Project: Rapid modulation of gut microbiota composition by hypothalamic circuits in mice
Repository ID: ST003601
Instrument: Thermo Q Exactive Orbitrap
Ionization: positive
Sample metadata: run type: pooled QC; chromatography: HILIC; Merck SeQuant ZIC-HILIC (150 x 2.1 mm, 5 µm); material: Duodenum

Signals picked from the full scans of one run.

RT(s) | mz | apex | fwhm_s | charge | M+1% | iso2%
1101 | 139.123 | 2.0e4 | 38 | - | - | -
1104 | 81.065 | 3.1e4 | 42 | - | - | -
1107 | 248.160 | 3.6e5 | 13 | - | - | -
1107 | 270.142 | 1.1e5 | 13 | - | - | -
1111 | 161.128 | 1.4e5 | 16 | - | - | -
1111 | 139.098 | 5.1e4 | 19 | - | - | -
1111 | 295.226 | 2.6e4 | 161 | - | - | -
1111 | 134.118 | 2.1e4 | 22 | - | - | -
1114 | 141.113 | 6.0e5 | 122 | - | - | -
1114 | 204.134 | 1.0e5 | 13 | - | - | -
1114 | 174.953 | 2.2e4 | 54 | - | - | -
1114 | 115.050 | 2.2e4 | 87 | - | - | -
1114 | 154.061 | 2.1e4 | 19 | - | - | -
1114 | 218.981 | 2.0e4 | 38 | - | - | -
1117 | 123.055 | 5.5e5 | 39 | - | - | -
1117 | 262.151 | 2.1e5 | 13 | - | - | -
1117 | 83.081 | 1.3e5 | 32 | - | - | -
1117 | 114.099 | 5.5e4 | 58 | - | - | -
1117 | 167.922 | 4.3e4 | 164 | - | - | -
1117 | 139.915 | 2.3e4 | 167 | - | - | -
1120 | 104.071 | 9.4e5 | 29 | - | - | -
1120 | 114.062 | 1.9e5 | 80 | - | - | -
1120 | 206.152 | 7.6e4 | 19 | - | - | -
1120 | 261.155 | 4.0e4 | 16 | - | - | -
1120 | 138.043 | 3.0e4 | 157 | - | - | -
1120 | 211.108 | 2.7e4 | 109 | - | - | -
1120 | 188.164 | 2.3e4 | 45 | - | - | -
1120 | 241.154 | 2.2e4 | 32 | - | - | -
1127 | 79.990 | 6.4e5 | 16 | - | - | -
1127 | 74.071 | 1.8e5 | 13 | - | - | -
1127 | 79.043 | 3.6e4 | 58 | - | - | -
1127 | 156.065 | 3.0e4 | 405 | - | - | -
1127 | 183.975 | 2.6e4 | 64 | - | - | -
1127 | 200.139 | 2.6e4 | 32 | - | - | -
1127 | 195.005 | 2.5e4 | 106 | - | - | -
1127 | 125.939 | 2.3e4 | 64 | - | - | -
1127 | 196.004 | 2.2e4 | 26 | - | - | -
1127 | 157.134 | 2.0e4 | 52 | - | - | -
1130 | 122.084 | 5.7e5 | 29 | - | - | -
1130 | 114.062 | 1.6e5 | 29 | - | - | -
1130 | 177.102 | 1.2e5 | 74 | - | - | -
1130 | 160.076 | 9.2e4 | 19 | - | - | -
1130 | 149.074 | 5.2e4 | 42 | - | - | -
1130 | 190.107 | 3.0e4 | 138 | - | - | -
1130 | 121.084 | 3.0e4 | 180 | - | - | -
1130 | 212.103 | 2.9e4 | 32 | - | - | -
1130 | 183.113 | 2.7e4 | 48 | - | - | -
1130 | 202.144 | 2.6e4 | 132 | - | - | -
1130 | 186.076 | 2.2e4 | 106 | - | - | -
1133 | 157.170 | 2.8e4 | 19 | - | - | -
1136 | 234.145 | 1.8e5 | 13 | - | - | -
1136 | 130.134 | 1.4e5 | 16 | - | - | -
1136 | 216.159 | 2.0e4 | 26 | - | - | -
1143 | 639.574 | 2.5e4 | 39 | - | - | -
1143 | 118.123 | 2.2e4 | 26 | - | - | -
1143 | 85.061 | 2.0e4 | 29 | - | - | -
1146 | 137.051 | 2.0e4 | 19 | - | - | -
1149 | 135.003 | 7.6e4 | 148 | - | - | -
1149 | 109.076 | 3.5e4 | 71 | - | - | -
1149 | 154.086 | 3.3e4 | 373 | - | - | -
1149 | 216.196 | 2.6e4 | 113 | - | - | -
1149 | 266.877 | 2.4e4 | 87 | - | - | -
1149 | 218.981 | 2.4e4 | 77 | - | - | -
1149 | 476.306 | 2.3e4 | 23 | - | - | -
1149 | 225.207 | 2.2e4 | 87 | - | - | -
1149 | 184.108 | 2.2e4 | 80 | - | - | -
1149 | 165.112 | 2.2e4 | 16 | - | - | -
1149 | 393.297 | 2.2e4 | 112 | - | - | -
1149 | 154.061 | 2.2e4 | 29 | - | - | -
1149 | 85.076 | 2.1e4 | 103 | - | - | -
1152 | 107.967 | 1.1e6 | 199 | - | - | -
1152 | 74.060 | 6.6e5 | 90 | - | - | -
1152 | 126.103 | 6.6e5 | 16 | - | - | -
1152 | 123.055 | 6.1e5 | 26 | - | - | -
1152 | 175.954 | 8.7e4 | 199 | - | - | -
1152 | 250.903 | 5.5e4 | 74 | - | - | -
1152 | 227.925 | 3.9e4 | 193 | - | - | -
1152 | 230.915 | 3.7e4 | 71 | - | - | -
1152 | 148.935 | 2.8e4 | 106 | - | - | -
1152 | 130.097 | 2.8e4 | 61 | - | - | -
1152 | 156.102 | 2.7e4 | 74 | - | - | -
1152 | 189.102 | 2.7e4 | 112 | - | - | -
1152 | 134.966 | 2.5e4 | 77 | - | - | -
1152 | 195.113 | 2.4e4 | 19 | - | - | -
1152 | 156.113 | 2.4e4 | 83 | - | - | -
1152 | 159.124 | 2.3e4 | 32 | - | - | -
1152 | 260.932 | 2.3e4 | 68 | - | - | -
1152 | 227.139 | 2.2e4 | 29 | - | - | -
1152 | 170.129 | 1.9e4 | 19 | - | - | -
1156 | 114.063 | 1.6e5 | 19 | - | - | -
1156 | 166.080 | 2.6e4 | 96 | - | - | -
1159 | 226.165 | 2.0e4 | 48 | - | - | -
1162 | 83.040 | 1.3e5 | 61 | - | - | -
1162 | 190.979 | 3.1e4 | 19 | - | - | -
1165 | 188.176 | 7.8e5 | 16 | 1 | 8 | -
1165 | 124.100 | 3.0e5 | 13 | - | - | -
1165 | 94.062 | 1.5e5 | 13 | - | - | -
1165 | 372.310 | 9.7e4 | 595 | - | - | -
1165 | 143.154 | 5.2e4 | 10 | - | - | -
1165 | 154.072 | 3.9e4 | 189 | - | - | -
